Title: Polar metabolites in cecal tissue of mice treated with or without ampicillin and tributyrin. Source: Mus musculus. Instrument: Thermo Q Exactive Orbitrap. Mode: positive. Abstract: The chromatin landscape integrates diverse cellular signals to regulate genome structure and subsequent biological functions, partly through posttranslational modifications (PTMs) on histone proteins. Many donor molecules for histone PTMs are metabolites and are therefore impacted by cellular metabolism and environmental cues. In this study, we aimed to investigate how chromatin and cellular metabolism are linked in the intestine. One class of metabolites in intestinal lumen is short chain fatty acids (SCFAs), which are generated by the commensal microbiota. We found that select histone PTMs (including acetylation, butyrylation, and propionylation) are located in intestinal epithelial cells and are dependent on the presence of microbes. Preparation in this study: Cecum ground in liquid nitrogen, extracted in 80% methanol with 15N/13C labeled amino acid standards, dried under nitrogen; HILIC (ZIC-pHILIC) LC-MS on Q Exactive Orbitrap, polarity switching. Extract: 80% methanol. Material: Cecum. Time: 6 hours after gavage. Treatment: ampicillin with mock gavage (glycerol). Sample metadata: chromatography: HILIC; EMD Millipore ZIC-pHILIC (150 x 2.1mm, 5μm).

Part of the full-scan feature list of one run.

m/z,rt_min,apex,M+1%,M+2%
79.043,14.48,1.5e5,-,-
169.986,14.48,1.2e5,-,-
276.167,14.48,1.1e5,-,-
271.153,14.48,1.1e5,-,-
136.590,14.48,9.7e4,-,-
74.023,14.48,9.5e4,-,-
132.065,14.48,8.8e4,-,-
64.016,14.48,8.4e4,-,-
198.076,14.48,7.8e4,-,-
134.058,14.48,7.1e4,-,-
125.986,14.48,5.5e4,-,-
92.070,14.48,5.4e4,-,-
174.087,14.48,5.2e4,-,-
258.075,14.48,5.0e4,-,-
113.107,14.48,4.3e4,-,-
541.298,14.48,4.6e4,28,-
171.017,14.51,2.9e5,-,-
248.113,14.51,2.2e5,-,-
292.120,14.51,6.8e4,-,-
177.025,14.51,6.0e4,-,-
363.187,14.51,4.5e4,-,-
107.070,14.51,4.4e4,-,-
148.060,14.54,1.4e5,-,-
318.129,14.54,5.3e4,-,-
364.121,14.54,4.9e4,-,-
175.144,14.54,4.6e4,-,-
366.109,14.54,4.4e4,-,-
477.211,14.55,9.6e4,-,-
246.156,14.57,3.2e5,9,-
233.113,14.57,2.5e5,-,-
244.166,14.57,1.3e5,-,-
240.098,14.57,6.0e4,-,-
490.159,14.58,1.1e5,19,-
475.178,14.58,4.6e4,17,-
150.076,14.61,2.6e5,-,-
72.081,14.61,1.1e5,-,-
204.134,14.61,1.1e5,-,-
214.099,14.61,9.9e4,-,-
245.113,14.61,9.5e4,-,-
174.112,14.61,9.3e4,-,-
163.071,14.61,8.4e4,-,-
213.094,14.61,6.9e4,-,-
203.103,14.61,6.6e4,-,-
235.634,14.61,5.1e4,-,-
358.161,14.61,4.8e4,-,-
189.098,14.61,4.7e4,-,-
102.066,14.61,4.4e4,-,-
227.114,14.64,2.8e5,-,-
291.097,14.64,9.9e4,-,-
226.180,14.64,8.0e4,-,-
330.095,14.64,7.5e4,-,-
255.134,14.64,6.7e4,-,-
76.076,14.64,5.4e4,-,-
226.082,14.64,4.4e4,-,-
457.169,14.64,1.3e5,19,11
497.148,14.64,5.5e4,19,-
238.045,14.67,3.8e5,-,-
104.107,14.67,3.0e5,-,-
254.019,14.67,2.3e5,-,-
345.560,14.67,1.2e5,-,-
116.082,14.67,1.1e5,-,-
151.096,14.67,1.0e5,-,-
417.187,14.67,9.8e4,-,-
351.662,14.67,9.7e4,-,-
100.039,14.67,9.1e4,-,-
198.089,14.67,8.6e4,-,-
200.068,14.67,8.2e4,-,-
206.102,14.67,8.1e4,-,-
196.081,14.67,6.9e4,-,-
323.145,14.67,6.5e4,-,-
97.028,14.67,6.3e4,-,-
248.160,14.67,6.1e4,-,-
92.046,14.67,5.1e4,-,-
332.185,14.67,4.3e4,-,-
686.098,14.68,3.0e5,25,13
702.072,14.68,1.1e5,28,11
453.101,14.68,6.5e4,12,-
564.051,14.68,6.1e4,18,-
144.618,14.70,5.2e5,-,-
107.053,14.70,3.9e5,-,-
261.144,14.70,3.9e5,-,-
242.059,14.70,3.8e5,-,-
70.065,14.70,3.4e5,-,-
124.059,14.70,2.3e5,-,-
164.092,14.70,1.8e5,-,-
427.151,14.70,1.5e5,-,-
320.037,14.70,1.2e5,-,-
280.139,14.70,1.2e5,-,-
288.228,14.70,1.1e5,-,-
145.119,14.70,9.9e4,-,-
246.145,14.70,9.4e4,-,-
63.048,14.70,8.1e4,-,-
107.047,14.70,5.8e4,-,-
173.117,14.70,4.6e4,-,-
315.158,14.70,4.4e4,-,-
143.154,14.70,4.3e4,-,-
542.068,14.71,5.3e5,18,4
690.113,14.71,3.2e5,24,10
524.058,14.71,1.6e5,19,-
768.090,14.71,9.5e4,-,-
